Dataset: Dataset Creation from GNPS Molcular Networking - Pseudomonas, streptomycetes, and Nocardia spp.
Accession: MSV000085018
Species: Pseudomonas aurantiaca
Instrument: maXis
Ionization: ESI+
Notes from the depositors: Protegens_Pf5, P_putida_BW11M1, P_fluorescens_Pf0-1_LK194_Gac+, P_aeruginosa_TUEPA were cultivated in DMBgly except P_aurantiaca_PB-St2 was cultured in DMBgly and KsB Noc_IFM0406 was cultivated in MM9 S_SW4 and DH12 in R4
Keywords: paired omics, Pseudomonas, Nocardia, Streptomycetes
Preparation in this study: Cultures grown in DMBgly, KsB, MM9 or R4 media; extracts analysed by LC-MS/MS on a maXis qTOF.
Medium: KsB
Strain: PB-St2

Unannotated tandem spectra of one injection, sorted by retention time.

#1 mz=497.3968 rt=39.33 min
+++ (>50%): m/z 90.9771	497.3984
+ (<15%): m/z 158.9652	244.1484	253.1704	360.3267	384.3006	412.3236	437.3049	455.3306	478.4094	494.4723	494.5685	495.5736

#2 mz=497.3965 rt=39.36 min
+++ (>50%): m/z 497.3982
++ (15-50%): m/z 90.9767	360.3254
+ (<15%): m/z 158.9642	187.0361	250.1781	361.3285	384.3039	412.2931	412.3218	455.3324	494.5637	495.3848	495.5691

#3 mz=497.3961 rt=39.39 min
+++ (>50%): m/z 497.3980
++ (15-50%): m/z 90.9771	360.3236
+ (<15%): m/z 89.0586	158.9635	250.1772	299.2018	384.2982	412.3211	413.3225	479.3856	494.5688	495.3757	495.5756

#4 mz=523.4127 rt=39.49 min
+++ (>50%): m/z 214.8901	523.4126
++ (15-50%): m/z 216.8852	299.0605
+ (<15%): m/z 71.0854	73.0481	90.9762	133.0845	199.1348	215.8943	250.1756	300.0647	505.4012	521.3273

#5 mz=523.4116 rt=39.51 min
+++ (>50%): m/z 214.8900	523.4133
+ (<15%): m/z 88.0753	90.9768	158.9630	216.8825	226.9512	250.1791	299.0607	300.0620	317.1642	410.3149	458.3657	521.4917

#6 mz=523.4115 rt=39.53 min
+++ (>50%): m/z 214.8894	523.4138
+ (<15%): m/z 90.9764	191.1022	215.8906	216.8843	257.1540	299.0637	325.2175	406.3439	410.3174	438.3112	505.4017	521.4557

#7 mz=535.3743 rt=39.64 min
+++ (>50%): m/z 535.3781
++ (15-50%): m/z 497.3989
+ (<15%): m/z 71.0861	95.0849	101.0703	214.8900	451.3126	467.3158	495.2698	498.4009	532.3903	533.3301	533.3633	533.4571

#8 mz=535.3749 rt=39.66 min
+++ (>50%): m/z 535.3773
++ (15-50%): m/z 497.3983
+ (<15%): m/z 197.0704	343.2634	421.3286	467.3172	498.4010	499.4070	532.3876	533.2927	533.3431	533.3596	533.3859	533.4539

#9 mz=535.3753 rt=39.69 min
+++ (>50%): m/z 497.3972	535.3770
++ (15-50%): m/z 498.4019
+ (<15%): m/z 59.0610	101.0694	197.0716	213.0689	216.8860	307.2290	499.4025	532.4910	533.3646	533.4147	533.4643

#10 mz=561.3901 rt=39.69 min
+++ (>50%): m/z 523.4133
++ (15-50%): m/z 524.4175	561.3932
+ (<15%): m/z 88.0756	226.9516	359.2018	410.3144	434.2790	497.3972	525.4193

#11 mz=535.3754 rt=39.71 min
+++ (>50%): m/z 497.3978	535.3769
++ (15-50%): m/z 498.4011
+ (<15%): m/z 101.0721	226.2173	307.2291	384.2969	401.2709	479.3868	499.4064	533.3311	533.3613	533.4058	533.4547

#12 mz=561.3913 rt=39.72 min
+++ (>50%): m/z 523.4127
++ (15-50%): m/z 524.4164	561.3931
+ (<15%): m/z 88.0768	101.0701	226.9507	361.1989	434.2757	438.3104	497.3985	505.3950	525.4197	559.3826	559.4868

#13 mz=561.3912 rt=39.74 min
+++ (>50%): m/z 523.4134	561.3937
++ (15-50%): m/z 524.4166
+ (<15%): m/z 88.0758	226.9500	359.2003	361.1986	407.2883	410.3157	434.2768	497.3983	519.3846	525.4171	559.4337

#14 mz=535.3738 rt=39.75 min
+++ (>50%): m/z 497.3979	535.3766
++ (15-50%): m/z 498.4017
+ (<15%): m/z 72.0440	85.1014	101.0707	214.8888	384.3032	413.2978	499.4037	532.4841	533.3634	533.3967	533.4521

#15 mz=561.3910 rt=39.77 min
+++ (>50%): m/z 523.4133	561.3936
++ (15-50%): m/z 497.3975	524.4164
+ (<15%): m/z 88.0752	226.9528	359.2019	360.2040	361.1993	406.2819	434.2832	498.3997	519.3809	525.4180

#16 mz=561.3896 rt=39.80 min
+++ (>50%): m/z 523.4130	561.3925
++ (15-50%): m/z 524.4183
+ (<15%): m/z 88.0756	226.9533	279.8997	359.1973	360.2049	361.1994	362.2021	406.2818	434.2773	497.3971	525.4217

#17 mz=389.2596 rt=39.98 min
+++ (>50%): m/z 234.0797	389.2587
++ (15-50%): m/z 149.0233	209.0710	222.0792	235.0850	248.0940	249.1019	262.1091	296.3315
+ (<15%): m/z 236.0918	250.1077	255.0633	374.2361

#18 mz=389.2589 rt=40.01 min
+++ (>50%): m/z 234.0797	389.2596
++ (15-50%): m/z 209.0723	222.0780	235.0861	248.0943
+ (<15%): m/z 91.0538	149.0242	236.0925	247.0881	249.1030	262.1104	296.3309	387.2428
